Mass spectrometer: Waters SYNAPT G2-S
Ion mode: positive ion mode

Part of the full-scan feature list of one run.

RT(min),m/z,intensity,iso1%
4.98,133.920,8.8e1,-
5.00,161.007,3.8e2,-
5.00,233.074,3.0e2,-
5.00,138.957,2.1e2,-
5.00,231.079,1.8e2,-
5.00,89.933,1.4e2,-
5.00,198.937,1.3e2,-
5.01,195.117,3.8e2,-
5.01,126.980,2.5e2,-
5.01,167.911,1.8e2,-
5.01,144.975,1.8e2,-
5.01,193.155,1.4e2,-
5.01,96.931,1.2e2,-
5.01,220.054,1.2e2,-
5.03,199.176,3.0e2,-
5.03,201.882,2.4e2,-
5.03,207.980,2.0e2,-
5.08,218.922,3.2e2,-
5.09,187.122,2.3e2,-
5.09,97.984,1.8e2,-
5.09,429.251,1.2e2,-
5.10,174.121,2.2e2,-
5.10,102.006,5.8e2,-
5.10,173.043,4.0e2,-
5.10,166.952,2.7e2,-
5.10,187.089,2.6e2,-
5.10,125.100,2.4e2,-
5.10,115.000,1.6e2,-
5.10,135.985,1.6e2,-
5.10,90.969,1.6e2,-
5.10,98.978,1.4e2,-
5.10,117.926,1.3e2,-
5.10,172.125,1.1e2,-
5.11,268.908,2.9e2,-
5.11,193.926,2.0e2,-
5.11,101.932,1.5e2,-
5.11,88.006,1.0e2,-
5.11,194.113,6.3e2,-
5.11,209.923,3.0e2,-
5.11,134.935,2.5e2,-
5.11,138.966,2.1e2,-
5.11,181.926,1.7e2,-
5.11,152.974,1.7e2,-
5.11,116.022,1.1e2,-
5.12,92.959,2.6e2,-
5.12,214.137,2.2e2,-
5.13,139.957,1.8e2,-
5.13,136.069,1.6e2,-
5.14,182.957,4.6e2,-
5.14,124.949,2.2e2,-
5.16,302.196,4.9e2,-
5.16,232.150,4.5e2,-
5.16,171.145,4.1e2,-
5.16,149.017,4.0e2,-
5.16,200.145,2.7e2,-
5.16,127.949,2.2e2,-
5.16,182.129,1.7e2,-
5.16,177.942,2.0e2,-
5.16,179.102,1.6e2,-
5.17,192.942,3.5e2,-
5.17,109.962,3.1e2,-
5.17,136.926,2.6e2,-
5.17,429.245,2.2e2,-
5.17,208.940,1.5e2,-
5.17,110.001,1.4e2,-
5.17,219.105,1.4e2,-
5.17,115.957,1.3e2,-
5.18,141.976,3.7e2,-
5.18,140.954,2.5e2,-
5.18,105.026,2.0e2,-
5.19,181.103,2.9e2,-
5.19,85.021,2.1e2,-
5.19,223.903,1.4e2,-
5.19,243.179,4.0e2,-
5.19,261.125,2.1e2,-
5.19,134.935,1.8e2,-
5.19,184.880,1.6e2,-
5.19,281.096,1.3e2,-
5.19,174.123,1.2e2,-
5.20,130.959,4.2e2,-
5.20,99.962,3.3e2,-
5.20,182.958,2.9e2,-
5.20,268.905,3.6e2,-
5.20,184.987,3.0e2,-
5.20,157.997,2.9e2,-
5.20,89.053,1.6e2,-
5.20,167.911,1.5e2,-
5.20,272.877,1.3e2,-
5.20,279.862,2.9e2,-
5.20,201.068,2.2e2,-
5.20,189.015,2.0e2,-
5.20,204.115,1.9e2,-
5.20,218.135,1.7e2,-
5.20,145.028,1.7e2,-
5.21,95.966,3.7e2,-
5.21,112.949,3.4e2,-
5.21,179.985,1.8e2,-
5.21,233.069,1.6e2,-
5.22,161.005,4.1e2,-
5.22,413.268,2.6e2,-
5.23,125.979,4.9e2,-
5.23,301.075,4.1e2,-
5.23,118.080,3.6e2,-
5.23,209.922,3.0e2,-
5.23,173.040,2.4e2,-
5.23,143.953,2.0e2,-
5.23,137.959,4.0e2,-
5.23,309.935,2.0e2,-
5.28,187.088,3.9e2,-
5.28,207.981,2.5e2,-
5.28,112.960,2.1e2,-
5.28,127.950,2.1e2,-
5.28,232.941,1.4e2,-
5.28,193.924,1.3e2,-
5.28,140.086,1.2e2,-
5.30,231.142,5.1e2,-
5.30,86.011,2.2e2,-
5.30,136.068,1.7e2,-
5.30,142.953,1.2e2,-
5.30,192.945,3.3e2,-
5.30,268.909,2.9e2,-
5.30,172.128,1.9e2,-
5.30,93.967,1.8e2,-
5.30,177.941,1.6e2,-
5.31,195.907,6.7e2,-
5.31,218.106,2.3e2,-
5.31,98.978,1.2e2,-
5.32,191.936,4.5e2,-
5.32,116.969,3.8e2,-
5.32,233.076,2.8e2,-
5.32,140.960,2.2e2,-
5.32,241.880,1.7e2,-
5.32,187.146,1.7e2,-
5.32,197.123,1.6e2,-
5.32,136.925,3.8e2,-
5.32,158.091,2.1e2,-
5.32,141.103,1.7e2,-
5.33,186.144,6.5e2,-
5.33,144.095,2.4e2,-
5.33,118.079,1.9e2,-
5.33,89.063,1.8e2,-
5.33,187.092,1.7e2,-
5.33,158.957,1.5e2,-
5.34,183.108,5.4e2,-
5.34,170.090,4.0e2,-
5.34,139.956,2.0e2,-
5.34,128.100,1.9e2,-
5.34,122.053,1.8e2,-
5.34,222.123,1.8e2,-
5.34,198.936,1.5e2,-
5.35,101.933,2.1e2,-
5.36,182.956,4.6e2,-
5.36,170.972,3.4e2,-
5.36,124.949,2.2e2,-
5.37,200.140,6.1e2,-
5.37,208.106,5.2e2,-
5.37,140.954,3.4e2,-
5.37,209.976,3.2e2,-
5.37,214.137,2.8e2,-
5.37,114.956,1.6e2,-
5.38,89.933,4.1e2,-
5.38,246.859,2.4e2,-
5.38,158.080,2.3e2,-
5.39,136.916,2.3e2,-
5.39,112.964,2.2e2,-
5.39,124.080,2.0e2,-
5.40,125.979,5.9e2,-
5.40,181.980,2.0e2,-
5.40,152.973,1.6e2,-
5.41,199.175,2.8e2,-
5.41,144.976,2.6e2,-
5.41,199.145,1.9e2,-
5.41,179.911,1.5e2,-
5.41,96.964,1.5e2,-
5.42,112.948,3.7e2,-
5.42,184.987,2.8e2,-
5.42,218.134,2.6e2,-
5.42,193.927,1.9e2,-
5.42,158.954,1.8e2,-
5.42,79.047,1.3e2,-
5.43,138.963,4.3e2,-
5.43,277.101,4.2e2,-
5.43,177.943,3.2e2,-
5.43,225.108,2.3e2,-
5.43,118.079,1.4e2,-
5.43,190.940,1.1e2,-
5.44,243.181,3.5e2,-
5.44,133.080,3.0e2,-
5.44,82.006,1.8e2,-
5.45,239.145,6.8e2,-
5.45,485.365,5.3e2,-
5.45,190.927,3.4e2,-
5.45,140.062,2.8e2,-
5.45,222.955,2.4e2,-
5.45,199.089,2.2e2,-
5.45,157.996,1.8e2,-
5.45,177.122,3.3e2,-
5.45,262.131,2.9e2,-
5.45,136.106,2.1e2,-
5.45,184.880,1.8e2,-
5.49,126.980,2.9e2,-
5.49,201.880,1.8e2,-
5.49,192.136,1.8e2,-
5.49,170.112,1.4e2,-
5.49,260.936,1.3e2,-
5.50,413.272,3.2e2,-
5.50,89.053,2.4e2,-
5.50,189.039,1.8e2,-
5.50,141.928,1.7e2,-
5.50,313.064,1.6e2,-
5.50,222.123,1.3e2,-
5.51,172.125,1.3e2,-
5.51,218.922,1.2e2,-
5.52,158.083,1.8e2,-
5.52,144.986,1.7e2,-
5.52,236.934,1.6e2,-
5.52,55.927,1.3e2,-
5.52,138.957,2.9e2,-
5.52,197.124,2.9e2,-
5.52,161.090,2.7e2,-
5.52,131.944,1.7e2,-
5.52,179.101,1.5e2,-
5.52,114.086,1.5e2,-
5.52,112.964,1.0e2,-
5.54,192.933,4.4e2,-
5.54,114.960,3.7e2,-
5.54,195.117,2.2e2,-
5.54,99.962,2.1e2,-
5.54,220.054,2.0e2,-
5.55,140.993,2.4e2,-
5.55,98.964,2.4e2,-
5.55,135.986,1.8e2,-
5.57,191.935,6.8e2,-
5.57,429.246,2.5e2,-
5.57,179.062,2.3e2,-
5.57,192.937,2.2e2,-
5.57,103.948,2.1e2,-
5.57,139.957,1.9e2,-
5.57,270.913,1.8e2,-
5.57,128.099,1.3e2,-
5.58,116.968,4.7e2,-
5.58,127.972,3.2e2,-
5.58,208.940,1.5e2,-
5.59,173.074,6.0e2,-
5.59,170.973,3.6e2,-
5.59,105.026,2.6e2,-
5.59,413.271,2.2e2,-
5.59,218.101,1.2e2,-
5.61,170.091,3.2e2,-
5.61,95.966,2.4e2,-
5.62,190.928,5.5e2,-
5.62,195.907,4.9e2,-
5.62,89.933,3.4e2,-
5.62,98.978,2.3e2,-
5.62,171.143,6.5e2,-
5.62,131.923,3.2e2,-
5.62,233.072,2.2e2,-
5.62,140.997,1.8e2,-
5.62,115.957,1.3e2,-
5.63,222.955,2.2e2,-
5.64,142.959,3.2e2,-
5.64,231.119,3.2e2,-
5.64,173.076,2.8e2,-
5.64,166.952,2.7e2,-
5.64,232.887,2.4e2,-
5.66,140.959,3.3e2,-
5.66,174.122,2.7e2,-
5.66,174.144,4.7e2,-
5.66,156.036,4.4e2,-
5.66,143.953,2.8e2,-
5.66,199.177,2.2e2,-
5.70,261.126,4.8e2,-
5.70,268.908,3.0e2,-
5.70,118.079,2.6e2,-
5.70,105.027,1.4e2,-
5.70,115.972,1.4e2,-
5.70,317.048,1.3e2,-
5.73,161.090,3.5e2,-
5.73,195.114,3.1e2,-
5.73,181.982,2.8e2,-
5.73,134.935,1.6e2,-
5.74,183.092,2.6e2,-
5.74,112.962,1.7e2,-
5.75,199.174,4.3e2,-
5.75,114.963,3.8e2,-
5.75,197.125,1.9e2,-
5.75,177.942,1.7e2,-
5.75,114.084,6.1e2,-
5.75,275.045,3.4e2,-
5.75,225.106,3.3e2,-
5.75,172.127,2.2e2,-
5.77,126.979,2.6e2,-
5.77,177.123,2.6e2,-
5.77,136.105,2.3e2,-
5.77,219.893,2.2e2,-
5.77,98.979,2.1e2,-
5.77,154.974,1.7e2,-
5.78,201.105,3.6e2,-
5.78,93.967,1.4e2,-
5.78,100.925,1.3e2,-
5.78,267.948,1.1e2,-
5.79,162.106,2.2e2,-
5.79,207.978,1.5e2,-
5.79,102.947,1.4e2,-
5.79,316.209,4.8e2,-
5.79,110.001,4.3e2,-
5.79,413.273,3.8e2,-
5.79,301.074,3.0e2,-
5.79,218.104,2.8e2,-
5.79,144.976,2.1e2,-
5.79,181.931,1.1e2,-
5.81,316.212,5.7e2,-
5.82,215.085,2.7e2,-
5.82,174.122,2.1e2,-
5.82,124.949,1.4e2,-
5.83,158.090,5.7e2,-
5.83,138.965,2.9e2,-
5.83,199.144,2.4e2,-
5.83,245.097,2.3e2,-
5.83,139.955,1.6e2,-
5.84,144.074,5.8e2,-
5.84,190.930,2.6e2,-
5.84,140.063,2.2e2,-
5.84,133.079,2.0e2,-
5.84,282.902,1.5e2,-
5.84,156.955,1.3e2,-
5.85,231.116,4.7e2,-
5.85,306.161,4.5e2,-
5.85,227.084,3.1e2,-
5.85,144.986,1.8e2,-
5.85,232.118,1.6e2,-
5.87,151.915,2.8e2,-
5.87,328.234,2.4e2,-
5.87,160.958,1.9e2,-
5.87,214.135,1.9e2,-
5.91,284.236,5.4e2,-
5.91,174.144,3.7e2,-
5.91,112.959,2.2e2,-
5.91,97.984,2.1e2,-
5.93,89.063,1.6e2,-
5.93,100.925,1.5e2,-
5.93,85.021,6.3e2,-
5.93,137.957,4.8e2,-
5.93,209.924,2.6e2,-
5.93,140.988,2.0e2,-
5.93,115.956,1.6e2,-
5.93,89.052,9.2e1,-
5.94,82.006,2.2e2,-
5.94,197.122,2.2e2,-
5.94,213.155,2.0e2,-
5.96,171.144,5.8e2,-
5.96,585.386,3.0e2,-
5.96,170.971,2.1e2,-
5.96,112.964,1.7e2,-
5.96,208.940,1.5e2,-
5.96,97.953,1.1e2,-
5.96,236.197,1.1e2,-
5.98,94.958,5.3e2,-
5.98,92.959,2.1e2,-
5.98,138.959,1.9e2,-
5.98,189.929,1.4e2,-
5.99,98.978,2.6e2,-
5.99,236.935,2.5e2,-
6.00,112.948,5.1e2,-
6.00,136.924,4.2e2,-
6.01,170.090,3.5e2,-
6.01,413.269,3.1e2,-
6.01,279.861,1.7e2,-
6.01,127.950,1.7e2,-
6.01,194.000,1.6e2,-
6.01,214.134,1.5e2,-
6.02,133.058,1.1e2,-
6.03,179.058,3.5e2,-
6.03,109.962,2.3e2,-
6.03,136.926,1.8e2,-
6.03,135.986,1.8e2,-
6.04,100.950,4.9e2,-
6.04,177.121,2.2e2,-
6.04,131.943,2.0e2,-
6.04,130.058,1.6e2,-
6.04,143.032,1.5e2,-
6.04,201.880,1.4e2,-
6.05,156.036,5.0e2,-
6.05,161.005,3.7e2,-
6.05,114.958,2.8e2,-
6.05,227.085,1.7e2,-
6.05,218.104,1.0e2,-
6.06,199.175,2.9e2,-
6.06,181.980,1.5e2,-
6.06,128.100,1.2e2,-
6.07,214.913,6.1e2,-
6.07,190.929,3.4e2,-
6.07,230.142,2.9e2,-
6.07,152.973,2.2e2,-
6.07,85.021,2.0e2,-
6.07,143.951,1.5e2,-
6.07,122.089,1.1e2,-
6.08,184.879,1.0e2,-
6.12,144.097,3.0e2,-
6.12,93.967,1.3e2,-
